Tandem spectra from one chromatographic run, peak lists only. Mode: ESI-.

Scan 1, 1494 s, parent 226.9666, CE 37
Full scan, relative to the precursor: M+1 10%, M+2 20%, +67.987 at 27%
Abundant	158.9790, 130.9840, 102.9892
Low abundance	114.9889

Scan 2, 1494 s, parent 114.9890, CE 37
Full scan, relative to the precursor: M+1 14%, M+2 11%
Abundant	102.9890
Less abundant	72.4098, 86.9939, 51.0058, 61.5391, 56.2067, 89.7227, 59.2680

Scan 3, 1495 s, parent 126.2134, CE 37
Abundant	112.0254, 64.7492, 78.0211

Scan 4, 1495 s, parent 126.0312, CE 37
Abundant	54.9314

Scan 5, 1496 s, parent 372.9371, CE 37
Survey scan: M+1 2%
Abundant	126.9053

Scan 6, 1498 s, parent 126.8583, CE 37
Abundant	126.9052

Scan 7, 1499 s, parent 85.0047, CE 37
Abundant	71.1008, 85.0045, 71.0964

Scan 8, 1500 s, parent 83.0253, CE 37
Abundant	83.0253, 71.3652
Less abundant	71.3689, 55.1008, 57.1934, 71.3302

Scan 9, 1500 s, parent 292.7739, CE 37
Abundant	126.9053, 292.7745
Less abundant	71.2767

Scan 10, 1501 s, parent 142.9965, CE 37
Abundant	75.0088, 114.9891
Less abundant	90.8636, 120.9668

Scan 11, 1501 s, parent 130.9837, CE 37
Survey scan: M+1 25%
Abundant	87.0450, 114.9076, 108.8159, 51.9862, 64.3924

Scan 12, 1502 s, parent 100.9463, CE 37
Abundant	100.9464
Low abundance	84.9515

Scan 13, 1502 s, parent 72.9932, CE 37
Abundant	72.8224, 72.9932

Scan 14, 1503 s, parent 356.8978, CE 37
Abundant	126.9053
Low abundance	58.1111, 72.0808, 289.6454, 64.1724, 72.6778, 105.6938, 92.7372, 56.3930, 111.0727

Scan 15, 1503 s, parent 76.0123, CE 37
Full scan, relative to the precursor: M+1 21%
Abundant	76.0123
Less abundant	60.4397

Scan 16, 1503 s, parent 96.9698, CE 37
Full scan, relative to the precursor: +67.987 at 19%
Abundant	78.9592
Less abundant	96.9697

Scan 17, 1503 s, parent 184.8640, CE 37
Abundant	126.9053, 184.8631
Less abundant	103.1422
Low abundance	71.9936

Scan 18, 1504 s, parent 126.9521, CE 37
Abundant	126.9054
Low abundance	127.0490

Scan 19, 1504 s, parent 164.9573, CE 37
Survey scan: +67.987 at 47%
Abundant	96.9699, 78.9595
Low abundance	120.9546, 121.0301, 100.9085, 125.1112

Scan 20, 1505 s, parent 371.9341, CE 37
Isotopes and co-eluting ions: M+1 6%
Abundant	126.9054

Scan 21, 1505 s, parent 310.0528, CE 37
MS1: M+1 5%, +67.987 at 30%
Abundant	126.9054, 102.0562, 174.0777, 197.0968, 162.9159

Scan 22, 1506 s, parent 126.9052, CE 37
Abundant	126.9053

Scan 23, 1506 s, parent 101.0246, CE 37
Abundant	84.9514

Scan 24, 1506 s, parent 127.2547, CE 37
Abundant	126.9054
Low abundance	127.0494

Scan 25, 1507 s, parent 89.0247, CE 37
Abundant	89.0246, 72.3941, 72.3977, 83.6726

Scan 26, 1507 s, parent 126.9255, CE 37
Abundant	126.9054
Low abundance	127.0516

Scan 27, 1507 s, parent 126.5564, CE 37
Abundant	126.9055
Low abundance	127.0519

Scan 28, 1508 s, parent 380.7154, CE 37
Abundant	126.9054
Less abundant	380.7152

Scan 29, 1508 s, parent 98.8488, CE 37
Abundant	82.9544
Less abundant	98.8526

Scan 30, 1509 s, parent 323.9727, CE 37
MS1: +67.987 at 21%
Abundant	126.9053
Less abundant	72.6224
Low abundance	200.0352, 88.3012, 199.0377, 66.7143, 129.4312

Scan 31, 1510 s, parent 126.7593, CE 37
Abundant	126.9053
Low abundance	127.0486

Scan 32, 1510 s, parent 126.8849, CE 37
Abundant	126.9054

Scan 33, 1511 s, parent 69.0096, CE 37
Abundant	69.0094, 63.5776, 62.7613, 57.2427

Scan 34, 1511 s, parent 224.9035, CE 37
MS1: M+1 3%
Abundant	126.9053
Less abundant	71.6657

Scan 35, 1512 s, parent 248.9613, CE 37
Abundant	98.9493
Less abundant	126.9055

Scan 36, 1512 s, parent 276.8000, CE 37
Abundant	126.9053, 276.8000

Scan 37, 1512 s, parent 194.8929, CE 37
Abundant	126.9053

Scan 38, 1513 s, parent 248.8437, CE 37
Abundant	98.9493
Less abundant	248.8439, 126.9054

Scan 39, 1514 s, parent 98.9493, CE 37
Abundant	98.9493
Low abundance	82.9544

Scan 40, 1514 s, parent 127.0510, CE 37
Abundant	126.9054
Low abundance	127.0494

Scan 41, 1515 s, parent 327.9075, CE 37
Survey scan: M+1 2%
Abundant	126.9053

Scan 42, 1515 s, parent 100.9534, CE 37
Abundant	84.9514

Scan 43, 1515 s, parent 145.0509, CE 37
Abundant	74.7090, 78.3829, 62.4822

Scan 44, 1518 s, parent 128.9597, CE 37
Abundant	72.3827, 62.0151, 79.2113, 75.5468, 91.6138, 106.8825, 56.3913

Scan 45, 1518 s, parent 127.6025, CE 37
Abundant	67.1751

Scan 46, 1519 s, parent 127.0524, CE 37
Abundant	126.9053

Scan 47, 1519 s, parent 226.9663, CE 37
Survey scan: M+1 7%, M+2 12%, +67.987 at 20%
Abundant	158.9790, 130.9838, 102.9887
Less abundant	86.9940

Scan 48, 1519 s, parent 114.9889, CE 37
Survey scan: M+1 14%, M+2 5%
Abundant	102.9890
Less abundant	103.1397, 66.9952, 64.0974

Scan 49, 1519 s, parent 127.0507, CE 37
Abundant	126.9053
Low abundance	127.0486

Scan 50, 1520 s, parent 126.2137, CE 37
Abundant	126.2111, 51.8027, 88.4649, 57.1787, 102.0801, 71.3148, 60.5722

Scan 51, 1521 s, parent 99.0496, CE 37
Abundant	82.9543

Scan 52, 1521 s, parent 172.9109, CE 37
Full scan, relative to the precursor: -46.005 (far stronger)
Abundant	75.0089, 154.9478
Less abundant	66.0366, 150.1286

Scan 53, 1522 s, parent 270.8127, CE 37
Abundant	126.9051

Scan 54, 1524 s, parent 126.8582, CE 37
Abundant	126.9054
Low abundance	127.0499

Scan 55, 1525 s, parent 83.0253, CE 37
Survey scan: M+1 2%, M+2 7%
Abundant	83.0253, 71.3676
Less abundant	71.3633, 54.9959, 58.1391, 71.7410

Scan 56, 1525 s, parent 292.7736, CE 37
Abundant	126.9052, 292.7739
Less abundant	71.9729

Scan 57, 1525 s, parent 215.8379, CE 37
Abundant	215.8381, 126.9056
Less abundant	146.4253, 142.3054, 60.6403, 79.3708, 82.6828, 80.4731, 55.0079

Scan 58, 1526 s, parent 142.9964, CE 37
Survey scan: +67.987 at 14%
Abundant	75.0089, 114.9890
Less abundant	61.8950, 78.9031, 105.9088

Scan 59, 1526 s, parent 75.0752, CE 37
Abundant	72.9933

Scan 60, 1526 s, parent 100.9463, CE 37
Abundant	100.9464
Low abundance	84.9514, 71.0974

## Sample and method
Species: Mus musculus
Mass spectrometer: Thermo Q Exactive Plus Orbitrap
Run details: material: primary hepatocytes; genotype: GLS2 knockout; treatment: 5 mM glutamine resupply after glutamine-free medium; time: 60 min after glutamine; chromatography: Other; HILICpak VT50 2D column (150 mm x 2.0 mm, 5 µm particle size, Shodex, Japan)
Dataset: GLS2KO vs WT mouse hepatocytes
